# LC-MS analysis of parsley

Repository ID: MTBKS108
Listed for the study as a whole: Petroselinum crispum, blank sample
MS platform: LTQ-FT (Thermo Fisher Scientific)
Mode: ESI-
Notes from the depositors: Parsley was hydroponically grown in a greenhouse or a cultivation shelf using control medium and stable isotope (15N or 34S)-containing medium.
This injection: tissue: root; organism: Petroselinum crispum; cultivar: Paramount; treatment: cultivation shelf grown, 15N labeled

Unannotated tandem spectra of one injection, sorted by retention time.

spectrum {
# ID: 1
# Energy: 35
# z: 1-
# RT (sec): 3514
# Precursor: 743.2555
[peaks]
[727.3148, 22] | [726.2846, 11] | [701.4489, 17] | [487.1635, 13] | [486.1902, 10] |
[453.2751, 29] | [452.1915, 23] | [451.1785, 39] | [409.2531, 72] | [408.2113, 62] |
[407.2401, 100] | [390.3542, 11] | [389.2572, 10] | [374.1951, 8] | [373.2656, 23] |
[365.3119, 6] | [364.2502, 8] | [363.2501, 10] | [355.1483, 16] | [330.1397, 7] |
[329.2079, 8] | [233.0120, 7]
}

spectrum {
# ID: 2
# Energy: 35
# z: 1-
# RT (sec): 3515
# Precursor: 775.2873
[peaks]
[757.2806, 12] | [743.4352, 3] | [729.6646, 8] | [713.3940, 3] | [674.6205, 2] |
[657.1070, 3] | [639.3640, 100] | [637.5588, 2] | [625.2380, 9] | [621.0173, 2] |
[599.1710, 3] | [587.3947, 8] | [563.3091, 14] | [309.2019, 26] | [257.1571, 3]
}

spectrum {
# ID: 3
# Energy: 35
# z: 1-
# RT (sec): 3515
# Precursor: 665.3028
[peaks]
[647.3102, 3] | [642.9179, 2] | [633.3566, 10] | [629.2452, 2] | [621.1971, 8] |
[619.4116, 4] | [535.2321, 6] | [534.4090, 2] | [389.3804, 55] | [309.1084, 7] |
[275.1748, 100] | [257.0949, 16] | [213.0420, 7]
}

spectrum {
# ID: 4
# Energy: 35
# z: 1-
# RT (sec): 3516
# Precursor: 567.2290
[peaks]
[550.3103, 50] | [549.3116, 17] | [534.3654, 10] | [524.3900, 21] | [523.3575, 12] |
[506.2504, 9] | [505.5058, 15] | [422.3135, 100] | [421.1887, 60] | [354.0534, 12] |
[310.2789, 20] | [309.1526, 33] | [307.1286, 13] | [292.2180, 21] | [291.2430, 11] |
[276.1680, 20] | [275.1089, 35] | [270.2274, 13] | [269.1073, 20] | [258.0818, 10] |
[257.0789, 26] | [181.1037, 11]
}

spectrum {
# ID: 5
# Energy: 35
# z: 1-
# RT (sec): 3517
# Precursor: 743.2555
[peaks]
[725.1927, 11] | [724.1132, 3] | [699.4829, 4] | [485.0649, 13] | [467.3152, 3] |
[451.2213, 39] | [450.0760, 4] | [433.1804, 4] | [407.2669, 100] | [406.4002, 20] |
[389.2208, 12] | [373.2836, 12] | [372.3307, 4] | [363.1979, 13] | [355.1820, 8] |
[329.1655, 5] | [325.2705, 2] | [291.2559, 4] | [277.1659, 4] | [259.0823, 3] |
[243.1932, 5] | [233.0398, 4]
}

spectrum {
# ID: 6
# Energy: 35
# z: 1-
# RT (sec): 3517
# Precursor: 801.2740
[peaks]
[783.3199, 54] | [782.3988, 21] | [767.3864, 20] | [749.4492, 21] | [671.3277, 20] |
[543.2414, 41] | [542.3306, 14] | [525.2781, 11] | [509.2397, 100] | [508.2825, 28] |
[491.2005, 52] | [490.1622, 13] | [475.2827, 11] | [457.3133, 18] | [447.2977, 11] |
[421.2245, 11] | [413.3403, 12] | [379.2483, 42] | [378.2327, 11] | [327.0710, 11] |
[291.1958, 18] | [257.0639, 15]
}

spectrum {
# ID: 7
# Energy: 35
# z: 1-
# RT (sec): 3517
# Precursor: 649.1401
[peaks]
[632.8052, 5] | [631.1530, 9] | [630.2788, 6] | [619.6855, 3] | [605.3934, 100] |
[603.2122, 10] | [585.1696, 10] | [571.7056, 3] | [569.5407, 6] | [558.6959, 4] |
[552.9958, 5] | [482.9404, 3] | [477.5169, 5] | [458.4951, 7] | [439.2759, 5] |
[417.2505, 6] | [411.4041, 9] | [373.2743, 12] | [355.1461, 6] | [275.0918, 20] |
[257.1339, 8] | [254.9634, 3]
}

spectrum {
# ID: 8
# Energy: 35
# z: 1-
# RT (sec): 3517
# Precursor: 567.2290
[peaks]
[550.3629, 55] | [534.4046, 16] | [532.1711, 10] | [524.1805, 18] | [506.3580, 22] |
[490.3095, 20] | [480.4622, 9] | [422.2603, 100] | [421.2408, 35] | [414.2287, 9] |
[413.1032, 7] | [310.2829, 8] | [309.1370, 35] | [292.1319, 8] | [291.0975, 13] |
[276.1931, 37] | [275.1070, 43] | [257.0396, 26] | [213.0011, 6] | [193.1501, 10] |
[182.0475, 7] | [181.0009, 10]
}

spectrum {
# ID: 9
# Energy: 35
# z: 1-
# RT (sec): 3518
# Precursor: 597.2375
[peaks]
[579.2153, 33] | [553.2965, 4] | [546.2311, 3] | [541.8084, 3] | [537.5303, 7] |
[525.0936, 3] | [509.3168, 7] | [467.2971, 20] | [450.6648, 4] | [447.2786, 3] |
[400.9900, 8] | [337.1531, 3] | [323.2960, 3] | [321.0889, 5] | [275.0237, 100] |
[259.2023, 7] | [257.1596, 57] | [255.1176, 5] | [239.0711, 5] | [213.2303, 6] |
[181.0678, 11] | [169.0484, 3]
}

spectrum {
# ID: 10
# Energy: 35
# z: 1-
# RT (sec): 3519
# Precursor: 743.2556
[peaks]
[725.2995, 8] | [724.6723, 8] | [709.4128, 2] | [699.3996, 5] | [485.1828, 11] |
[467.2612, 3] | [451.1431, 39] | [450.1882, 5] | [433.2733, 4] | [407.2097, 100] |
[406.3486, 21] | [389.2354, 14] | [373.2776, 15] | [363.2877, 14] | [362.3681, 3] |
[355.2294, 6] | [329.2658, 6] | [325.2120, 3] | [291.2405, 4] | [259.1285, 3] |
[243.1584, 4] | [233.1055, 4]
}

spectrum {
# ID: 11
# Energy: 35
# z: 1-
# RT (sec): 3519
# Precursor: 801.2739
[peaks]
[785.4070, 55] | [784.2756, 68] | [769.4442, 17] | [768.4711, 24] | [750.4273, 19] |
[672.3959, 17] | [544.2891, 39] | [543.2473, 34] | [511.3157, 43] | [510.2573, 86] |
[509.1471, 100] | [493.2286, 21] | [492.3013, 37] | [491.1960, 55] | [475.3364, 22] |
[457.2053, 21] | [381.2659, 18] | [380.2075, 26] | [379.2155, 46] | [327.2423, 17] |
[291.2595, 15] | [257.0810, 17]
}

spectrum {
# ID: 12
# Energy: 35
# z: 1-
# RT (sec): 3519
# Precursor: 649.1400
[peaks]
[631.2537, 9] | [630.3342, 2] | [627.5204, 4] | [618.2654, 6] | [605.3024, 100] |
[603.6761, 7] | [587.4549, 4] | [586.0623, 2] | [565.3864, 3] | [517.2763, 3] |
[487.4471, 5] | [471.4617, 3] | [461.4359, 6] | [441.2146, 3] | [417.3937, 3] |
[358.2347, 2] | [345.2977, 4] | [310.2274, 4] | [276.3353, 3] | [275.1525, 32] |
[213.1097, 3] | [207.1146, 3]
}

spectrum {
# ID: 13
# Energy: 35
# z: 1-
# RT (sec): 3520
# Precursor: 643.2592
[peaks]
[625.4033, 3] | [599.3634, 100]
}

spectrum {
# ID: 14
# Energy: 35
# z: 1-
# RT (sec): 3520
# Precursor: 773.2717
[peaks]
[755.3803, 100] | [754.6522, 24] | [741.2063, 56] | [737.3511, 27] | [731.4272, 13] |
[729.3016, 29] | [723.2846, 11] | [714.2999, 11] | [713.4207, 12] | [711.1729, 11] |
[673.2713, 61] | [655.2503, 70] | [641.2869, 38] | [623.2872, 17] | [599.3114, 99] |
[586.9947, 14] | [563.2672, 43] | [545.2222, 99] | [503.4847, 13] | [481.3300, 12] |
[407.2498, 13] | [309.1748, 45]
}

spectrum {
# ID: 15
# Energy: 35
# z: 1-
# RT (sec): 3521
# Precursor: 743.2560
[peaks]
[725.3232, 15] | [724.2532, 4] | [699.4156, 5] | [643.2292, 3] | [642.2575, 8] |
[625.2680, 4] | [624.3426, 6] | [485.2570, 12] | [451.1440, 37] | [450.1686, 6] |
[407.2769, 100] | [406.1741, 16] | [389.2307, 15] | [373.1839, 14] | [363.2930, 13] |
[362.4091, 3] | [355.2170, 8] | [328.8239, 4] | [309.1286, 4] | [291.2586, 3] |
[243.2136, 3] | [233.0580, 5]
}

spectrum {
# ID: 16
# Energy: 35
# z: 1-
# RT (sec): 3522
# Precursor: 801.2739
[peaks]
[785.3297, 65] | [784.3652, 100] | [769.4053, 24] | [768.4311, 29] | [751.3574, 21] |
[750.2151, 36] | [672.3889, 28] | [545.2358, 38] | [544.2563, 54] | [543.2402, 32] |
[511.2427, 63] | [510.2784, 92] | [509.2336, 91] | [493.3135, 25] | [492.2089, 50] |
[491.2139, 54] | [475.2798, 19] | [457.2464, 22] | [381.3052, 20] | [380.1648, 31] |
[379.1165, 60] | [291.2457, 20]
}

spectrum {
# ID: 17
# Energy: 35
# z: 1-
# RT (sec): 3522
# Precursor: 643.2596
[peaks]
[599.3229, 100]
}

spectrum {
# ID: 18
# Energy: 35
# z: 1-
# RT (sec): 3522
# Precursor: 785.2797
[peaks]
[767.2408, 100] | [751.2568, 49] | [741.3827, 4] | [733.3722, 43] | [732.1807, 7] |
[689.5873, 11] | [663.4263, 7] | [655.3849, 16] | [654.6776, 5] | [509.1749, 52] |
[508.1467, 11] | [491.2062, 44] | [490.1706, 4] | [475.4250, 8] | [473.2926, 4] |
[457.3040, 17] | [413.2857, 7] | [379.2543, 27] | [378.1370, 4] | [309.3260, 5] |
[291.0538, 7] | [257.0254, 5]
}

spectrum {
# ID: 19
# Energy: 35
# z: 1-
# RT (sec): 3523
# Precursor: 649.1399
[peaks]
[633.3303, 2] | [630.7161, 7] | [626.7766, 6] | [613.5244, 10] | [605.1689, 100] |
[603.3527, 14] | [587.5245, 4] | [586.4420, 5] | [562.1454, 3] | [543.1522, 3] |
[540.6765, 4] | [521.0854, 4] | [487.4356, 7] | [453.2374, 4] | [417.7670, 3] |
[399.4747, 3] | [373.2961, 6] | [309.1461, 7] | [307.1939, 3] | [275.2637, 18] |
[269.2780, 4] | [257.1195, 4]
}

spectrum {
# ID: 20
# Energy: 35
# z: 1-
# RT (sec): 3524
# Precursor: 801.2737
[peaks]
[784.3201, 17] | [783.3318, 59] | [767.3577, 23] | [750.3192, 7] | [749.3225, 23] |
[671.3478, 14] | [647.3823, 8] | [544.2656, 7] | [543.2390, 40] | [525.1766, 14] |
[510.3367, 17] | [509.1972, 100] | [508.5800, 11] | [492.3149, 8] | [491.2096, 48] |
[475.2142, 10] | [457.2136, 16] | [379.1456, 48] | [327.2239, 11] | [309.1954, 9] |
[291.0789, 16] | [257.1954, 11]
}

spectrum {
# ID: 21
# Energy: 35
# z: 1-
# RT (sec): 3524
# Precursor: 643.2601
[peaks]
[599.3438, 100]
}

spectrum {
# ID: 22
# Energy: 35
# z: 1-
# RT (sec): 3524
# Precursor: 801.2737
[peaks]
[785.3087, 38] | [784.3063, 97] | [768.4387, 19] | [767.6237, 15] | [750.3813, 28] |
[672.3015, 22] | [545.2327, 18] | [544.2256, 38] | [543.2249, 26] | [525.3221, 15] |
[511.2088, 32] | [510.2209, 85] | [509.1040, 100] | [492.2145, 42] | [491.1913, 45] |
[475.1805, 22] | [458.3575, 16] | [381.1509, 16] | [380.1801, 32] | [379.2375, 48] |
[327.2782, 18] | [291.1601, 20]
}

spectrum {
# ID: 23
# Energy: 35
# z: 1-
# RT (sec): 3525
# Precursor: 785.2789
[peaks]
[767.4716, 100] | [766.8670, 83] | [751.4233, 64] | [750.4150, 13] | [741.4396, 10] |
[733.3718, 73] | [689.4354, 15] | [663.4285, 10] | [655.4633, 21] | [654.6747, 11] |
[509.3394, 63] | [508.3683, 23] | [491.3058, 47] | [475.1998, 11] | [473.2066, 10] |
[457.3068, 17] | [447.2255, 10] | [439.0542, 17] | [379.2264, 36] | [309.1450, 13] |
[291.2021, 11] | [257.1290, 10]
}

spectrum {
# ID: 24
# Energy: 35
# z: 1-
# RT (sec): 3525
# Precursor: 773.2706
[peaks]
[755.3779, 90] | [741.2046, 65] | [737.1875, 45] | [729.2945, 26] | [727.0151, 8] |
[723.3393, 20] | [713.1736, 16] | [673.3283, 100] | [655.3251, 68] | [641.2489, 47] |
[623.1943, 20] | [599.4598, 87] | [597.3380, 24] | [587.2443, 35] | [545.3259, 79] |
[543.6246, 11] | [499.4055, 14] | [405.2115, 8] | [371.0991, 8] | [309.1886, 39] |
[275.0945, 9] | [269.0927, 24]
}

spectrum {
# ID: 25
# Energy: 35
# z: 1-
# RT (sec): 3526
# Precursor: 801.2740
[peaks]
[784.4307, 22] | [783.3183, 43] | [768.3951, 9] | [767.3649, 16] | [749.3554, 18] |
[671.3401, 11] | [544.2552, 13] | [543.2882, 39] | [525.1528, 13] | [510.2875, 17] |
[509.2200, 100] | [492.2637, 13] | [491.2101, 50] | [475.1726, 10] | [473.1925, 9] |
[457.2725, 17] | [447.1390, 9] | [413.2859, 9] | [379.1463, 36] | [327.2032, 10] |
[291.0042, 15] | [257.0654, 10]
}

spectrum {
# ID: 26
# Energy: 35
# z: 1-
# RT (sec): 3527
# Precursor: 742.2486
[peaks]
[724.1889, 27] | [719.8528, 5] | [698.2641, 7] | [680.4129, 12] | [642.3915, 100] |
[641.2770, 29] | [624.3548, 72] | [623.3289, 23] | [580.1747, 7] | [570.4834, 6] |
[484.2059, 7] | [450.1431, 14] | [406.2457, 34] | [388.2482, 5] | [387.2991, 5] |
[372.0789, 7] | [362.2244, 5] | [328.1667, 4] | [310.2587, 10] | [309.1804, 24] |
[308.1637, 5] | [275.1766, 5]
}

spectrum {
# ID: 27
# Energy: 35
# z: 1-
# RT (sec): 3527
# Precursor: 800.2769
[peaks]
[782.2675, 70] | [781.1926, 45] | [766.3672, 22] | [756.4354, 11] | [755.3965, 32] |
[748.3508, 17] | [670.2052, 12] | [542.3124, 31] | [509.2151, 24] | [508.2162, 100] |
[507.1971, 15] | [491.3148, 14] | [490.1769, 57] | [474.2466, 18] | [457.3784, 11] |
[456.2186, 19] | [446.5311, 12] | [438.2281, 12] | [412.3323, 10] | [378.0695, 36] |
[308.1411, 12] | [290.0813, 10]
}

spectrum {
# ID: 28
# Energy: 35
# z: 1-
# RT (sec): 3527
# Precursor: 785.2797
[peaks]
[767.3910, 100] | [766.5981, 18] | [751.3232, 80] | [750.2507, 5] | [749.3159, 7] |
[733.3651, 57] | [732.4907, 8] | [689.4750, 9] | [662.9365, 6] | [655.2944, 30] |
[621.4691, 9] | [509.1003, 86] | [491.0530, 41] | [475.3510, 9] | [457.2080, 6] |
[421.3004, 5] | [413.2153, 7] | [379.2027, 49] | [327.2231, 10] | [309.0838, 9] |
[291.1148, 11] | [257.0050, 6]
}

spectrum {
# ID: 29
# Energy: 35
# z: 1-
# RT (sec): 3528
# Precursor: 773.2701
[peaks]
[755.3743, 100] | [741.2210, 60] | [739.2590, 26] | [737.3755, 43] | [729.2578, 29] |
[723.3524, 41] | [710.9719, 20] | [687.5485, 33] | [673.4924, 89] | [672.8649, 22] |
[655.3691, 83] | [641.6379, 21] | [640.9556, 27] | [623.3240, 30] | [605.4512, 23] |
[599.1728, 66] | [597.1862, 44] | [579.2321, 21] | [545.2742, 97] | [535.2199, 21] |
[309.2310, 71] | [269.1718, 33]
}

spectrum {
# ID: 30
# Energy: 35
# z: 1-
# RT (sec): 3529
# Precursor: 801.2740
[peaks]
[784.3033, 29] | [783.2952, 60] | [768.4584, 10] | [767.3808, 22] | [750.4249, 17] |
[749.2985, 13] | [672.3677, 9] | [671.2489, 12] | [647.1777, 11] | [543.1251, 42] |
[525.2120, 14] | [510.3106, 26] | [509.2521, 100] | [491.2629, 53] | [475.2977, 9] |
[457.1908, 13] | [447.2430, 10] | [413.2128, 9] | [379.2195, 42] | [327.1095, 11] |
[291.1110, 13] | [257.2401, 10]
}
